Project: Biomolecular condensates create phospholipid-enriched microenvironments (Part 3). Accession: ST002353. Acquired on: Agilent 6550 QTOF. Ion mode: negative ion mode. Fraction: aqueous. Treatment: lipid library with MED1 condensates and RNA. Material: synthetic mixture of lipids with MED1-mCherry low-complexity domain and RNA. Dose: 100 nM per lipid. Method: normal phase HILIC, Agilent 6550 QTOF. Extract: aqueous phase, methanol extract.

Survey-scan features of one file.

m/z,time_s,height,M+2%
405.019,536,8.4e3,-
181.087,536,7.0e3,-
617.048,536,6.2e3,-
489.021,536,5.9e3,-
374.982,537,2.8e4,-
171.101,537,2.4e4,-
293.946,537,2.4e4,-
175.995,537,1.9e4,-
176.997,537,1.9e4,-
376.983,537,1.7e4,-
367.012,537,1.6e4,-
271.925,537,1.1e4,-
552.943,537,9.2e3,-
207.006,537,8.8e3,-
297.158,537,8.6e3,-
297.244,537,7.5e3,-
289.004,537,7.4e3,-
237.003,537,7.2e3,-
182.015,537,7.2e3,-
709.090,537,7.0e3,-
711.012,537,7.0e3,-
209.155,537,6.8e3,-
337.899,537,6.5e3,-
179.071,537,6.1e3,-
141.091,537,6.0e3,-
523.012,537,5.9e3,-
481.017,537,5.8e3,-
425.018,537,5.8e3,-
548.944,538,2.0e4,-
369.002,538,1.9e4,-
434.861,538,1.7e4,-
348.903,538,1.6e4,-
550.941,538,1.3e4,-
228.205,538,1.3e4,-
378.977,538,1.3e4,-
270.988,538,1.1e4,-
225.010,538,1.1e4,-
177.994,538,9.8e3,-
709.008,538,9.2e3,-
455.011,538,8.5e3,-
192.911,538,8.4e3,-
206.016,538,8.1e3,-
208.023,538,7.6e3,-
318.009,538,7.1e3,-
226.007,538,6.9e3,-
448.027,538,6.7e3,-
311.172,539,2.3e4,-
325.182,539,2.0e4,-
265.146,539,1.8e4,-
359.004,539,1.5e4,-
303.002,539,1.4e4,-
131.008,539,1.1e4,-
282.030,539,1.1e4,-
980.018,539,9.1e3,-
196.032,539,8.8e3,-
187.998,539,8.6e3,-
267.125,539,6.6e3,-
41.998,539,6.6e3,-
297.011,539,6.5e3,-
129.020,539,6.5e3,-
236.104,539,6.2e3,-
365.014,539,5.8e3,-
201.049,539,5.8e3,-
169.017,540,3.4e4,-
185.056,540,2.9e4,-
403.015,540,2.0e4,-
253.144,540,1.9e4,-
269.139,540,1.9e4,-
153.056,540,1.3e4,-
339.197,540,1.2e4,-
141.067,540,1.2e4,-
372.867,540,9.7e3,-
324.918,540,8.8e3,-
231.000,540,8.3e3,-
115.040,540,7.1e3,-
395.244,540,7.1e3,-
473.013,540,6.9e3,-
335.901,540,6.8e3,-
239.027,540,6.4e3,-
649.059,540,5.8e3,-
206.157,540,5.5e3,-
182.989,541,1.7e4,-
242.148,541,1.5e4,-
101.061,541,1.5e4,-
317.034,541,1.4e4,-
374.897,541,1.3e4,-
418.075,541,1.2e4,-
284.941,541,9.9e3,-
323.071,541,8.8e3,-
296.922,541,8.3e3,-
508.043,541,7.7e3,-
497.154,541,7.2e3,-
453.007,541,6.5e3,-
407.152,541,6.4e3,-
153.025,541,6.3e3,-
295.889,541,5.9e3,-
296.012,541,5.2e3,-
156.004,542,2.2e4,-
419.033,542,1.5e4,-
708.085,542,1.5e4,-
435.082,542,1.2e4,-
166.016,542,1.1e4,-
393.016,542,9.1e3,-
331.020,542,8.9e3,-
283.014,542,7.9e3,-
113.926,542,6.9e3,-
645.085,542,6.6e3,-
237.147,542,6.4e3,-
703.008,543,1.2e4,-
225.012,543,1.1e4,-
705.013,543,8.8e3,-
468.023,543,7.3e3,-
722.995,543,7.2e3,-
450.022,543,6.3e3,-
253.914,544,3.0e4,-
236.141,544,1.8e4,-
370.017,544,1.2e4,-
202.946,544,9.7e3,-
431.015,544,7.8e3,-
339.011,544,7.0e3,-
273.007,544,6.9e3,-
555.018,544,5.5e3,-
195.906,545,2.1e4,-
266.931,545,2.0e4,-
196.904,545,1.0e4,-
238.981,545,9.9e3,-
444.977,545,8.0e3,-
231.004,545,7.9e3,-
323.524,545,7.5e3,-
269.000,545,7.5e3,-
451.012,545,6.8e3,-
491.009,545,6.2e3,-
716.996,546,2.7e4,90
699.010,546,1.8e4,83
370.057,546,1.2e4,-
610.070,546,1.0e4,-
755.057,546,1.0e4,-
224.021,546,9.8e3,-
508.048,546,8.2e3,-
707.011,546,7.6e3,-
248.019,546,6.8e3,-
281.003,546,6.0e3,-
173.958,547,2.5e4,-
183.003,547,1.3e4,-
892.960,547,1.2e4,-
753.061,547,1.1e4,-
326.994,547,1.1e4,-
413.020,547,9.2e3,-
720.999,547,9.2e3,-
216.998,547,9.0e3,-
738.981,547,8.9e3,-
225.146,547,8.0e3,-
1067.003,547,7.9e3,-
894.960,547,7.4e3,-
287.007,547,7.0e3,-
457.014,547,6.5e3,-
265.007,547,6.2e3,-
493.013,547,5.8e3,-
464.976,548,2.1e4,-
248.081,548,1.6e4,-
392.014,548,1.5e4,-
215.014,548,1.3e4,-
338.010,548,1.2e4,-
890.963,548,1.1e4,-
272.885,548,9.4e3,-
522.998,548,7.8e3,-
740.978,548,7.4e3,-
181.027,548,7.3e3,-
218.945,548,6.8e3,-
632.068,548,6.7e3,-
1088.985,548,6.1e3,-
247.057,549,2.6e4,-
454.000,549,2.0e4,-
406.161,549,1.2e4,-
302.009,549,1.2e4,-
304.077,549,1.1e4,-
520.973,549,9.8e3,-
138.020,549,8.7e3,-
321.000,549,8.2e3,-
206.018,549,8.2e3,-
195.065,549,6.9e3,-
139.014,549,6.8e3,-
154.948,550,2.8e4,-
358.054,550,1.1e4,-
447.026,550,1.0e4,-
546.952,550,8.3e3,-
435.005,550,7.4e3,-
622.922,550,6.8e3,-
485.012,550,5.9e3,-
186.975,551,3.1e4,-
342.013,551,2.4e4,-
317.033,551,1.5e4,-
620.928,551,1.3e4,-
258.921,551,1.2e4,-
231.175,551,1.2e4,-
358.016,551,9.8e3,-
199.098,551,9.0e3,-
418.031,551,7.6e3,-
197.019,551,7.4e3,-
209.155,551,7.0e3,-
299.012,551,6.8e3,-
297.008,551,6.7e3,-
352.216,552,2.8e4,-
350.915,552,2.3e4,-
275.049,552,2.2e4,-
323.023,552,2.1e4,-
493.076,552,2.0e4,-
333.031,552,1.4e4,-
352.048,552,1.2e4,-
215.065,552,8.7e3,-
474.842,552,8.2e3,-
598.946,552,7.8e3,-
289.243,552,6.4e3,-
260.013,552,5.8e3,-
331.027,553,3.5e4,-
345.043,553,2.2e4,-
247.093,553,2.0e4,-
307.191,553,2.0e4,-
304.115,553,1.9e4,-
352.859,553,1.8e4,-
287.088,553,1.7e4,-
260.089,553,1.6e4,-
290.005,553,1.5e4,-
210.932,553,1.5e4,-
337.041,553,1.4e4,-
497.152,553,1.2e4,-
34.968,553,1.1e4,-
412.826,553,9.9e3,-
396.865,553,8.8e3,-
335.901,553,8.6e3,-
126.092,553,7.8e3,-
236.104,553,6.9e3,-
145.040,554,3.6e4,-
208.935,554,3.0e4,-
387.024,554,2.8e4,-
430.835,554,2.1e4,-
247.940,554,2.0e4,-
419.174,554,1.9e4,-
116.035,554,1.5e4,-
467.140,554,1.2e4,-
201.051,554,1.1e4,-
345.146,554,1.1e4,-
279.195,554,1.0e4,-
655.168,563,2.6e4,-
269.249,572,2.2e4,-
575.145,573,2.7e4,-
94.994,574,2.3e4,-
417.072,575,2.2e4,-
176.935,575,2.0e4,-
344.001,576,3.6e4,-
241.109,576,2.8e4,-
207.139,576,2.1e4,-
190.035,576,1.9e4,-
247.094,577,3.4e4,-
141.017,577,2.3e4,-
186.974,577,2.2e4,-
251.129,578,2.6e4,-
94.981,578,2.0e4,-
373.009,578,1.8e4,-
390.049,578,1.8e4,-
220.989,578,1.7e4,-
157.124,578,1.7e4,-
293.891,578,1.7e4,-
344.039,579,2.8e4,-
170.082,579,2.6e4,-
131.035,579,2.4e4,-
123.044,579,2.1e4,-
241.217,579,2.0e4,-
132.924,580,2.9e4,-
174.041,580,2.8e4,-
333.037,580,2.2e4,-
161.021,580,2.1e4,-
211.134,580,1.5e4,-
341.004,581,1.7e4,-
144.547,585,2.9e4,-
272.089,588,1.8e4,-
634.126,592,3.2e4,-
220.989,592,1.7e4,-
390.068,593,2.9e4,-
358.021,595,2.8e4,-
256.236,595,1.8e4,-
274.076,595,1.6e4,-
253.002,595,1.6e4,-
432.027,595,1.3e4,-
249.024,596,2.6e4,-
251.129,596,2.4e4,-
242.988,596,1.5e4,-
447.029,597,3.1e4,-
288.998,597,2.9e4,-
365.062,597,2.6e4,-
234.158,597,2.4e4,-
161.021,597,2.0e4,-
465.035,597,1.9e4,-
241.217,597,1.9e4,-
384.078,597,1.7e4,-
171.139,597,1.6e4,-
160.025,597,1.5e4,-
407.020,597,1.5e4,-
252.015,598,3.6e4,-
170.082,598,2.6e4,-
157.123,598,2.2e4,-
207.139,598,2.2e4,-
127.076,598,2.1e4,-
141.017,598,2.1e4,-
61.988,598,2.0e4,-
303.188,598,1.7e4,-
351.220,598,1.5e4,-
211.134,598,1.5e4,-
174.041,599,2.6e4,-
277.181,599,2.5e4,-
131.035,599,2.3e4,-
347.001,599,2.1e4,-
94.981,599,2.0e4,-
284.268,599,2.0e4,-
293.891,599,1.9e4,-
94.994,599,1.9e4,-
373.010,599,1.9e4,-
303.182,599,1.7e4,-
294.890,599,1.5e4,-
387.023,599,1.4e4,-
172.070,599,1.4e4,-
247.940,599,1.3e4,-
169.017,600,3.3e4,-
186.975,600,2.4e4,-
199.170,600,1.8e4,-
405.158,600,1.5e4,-
342.020,600,1.4e4,-
154.948,601,2.1e4,-
143.108,601,1.3e4,-
619.172,602,1.7e4,-
188.982,603,2.4e4,-
138.986,603,1.8e4,-
341.004,603,1.8e4,-
145.540,610,3.4e4,-
117.020,622,3.6e4,-
392.011,623,3.5e4,-
215.068,623,3.1e4,-
261.073,624,3.6e4,-
241.145,624,3.5e4,-
262.069,624,3.4e4,-
145.540,624,3.2e4,-
935.193,643,3.6e4,-
318.884,661,3.3e4,-
156.998,661,2.7e4,-
264.907,661,2.5e4,-
260.914,662,2.0e4,-
190.965,662,1.8e4,-
181.940,663,2.2e4,-
382.843,663,1.9e4,-
185.057,664,2.5e4,-
244.954,664,2.1e4,-
141.067,665,3.7e4,-
96.976,666,3.3e4,-
182.938,666,2.1e4,-
426.850,666,1.7e4,-
424.854,667,2.6e4,-
564.794,668,2.3e4,-
234.158,668,2.1e4,-
484.822,668,1.9e4,-
234.921,668,1.6e4,-
482.826,671,3.1e4,-
480.829,671,2.4e4,-
285.914,672,2.6e4,-
226.944,672,1.7e4,-
283.918,673,2.6e4,-
188.975,673,1.7e4,-
282.919,675,3.5e4,-
344.882,675,2.9e4,-
175.073,675,2.6e4,-
61.988,675,1.8e4,-
239.129,675,1.8e4,-
141.017,677,3.0e4,-
144.990,679,2.1e4,-
561.032,682,2.2e4,-
323.186,683,2.1e4,-
919.228,687,3.6e4,-
417.064,687,2.3e4,-
222.952,690,2.1e4,-
142.980,697,3.5e4,-
203.946,701,3.6e4,-
200.950,709,3.0e4,-
130.944,711,2.2e4,-
343.996,716,2.5e4,-
352.052,716,2.3e4,-
115.921,717,3.6e4,-
141.017,731,2.7e4,-
174.953,731,2.4e4,-
405.024,735,2.2e4,-
392.011,744,2.6e4,-
193.087,751,2.8e4,-
392.011,766,2.3e4,-
352.052,767,2.9e4,-
261.073,776,2.7e4,-
261.073,814,2.6e4,-
340.001,820,3.5e4,-
336.898,821,2.5e4,-
242.986,846,2.8e4,-
261.073,851,2.5e4,-
352.052,860,2.6e4,-
261.073,868,2.5e4,-
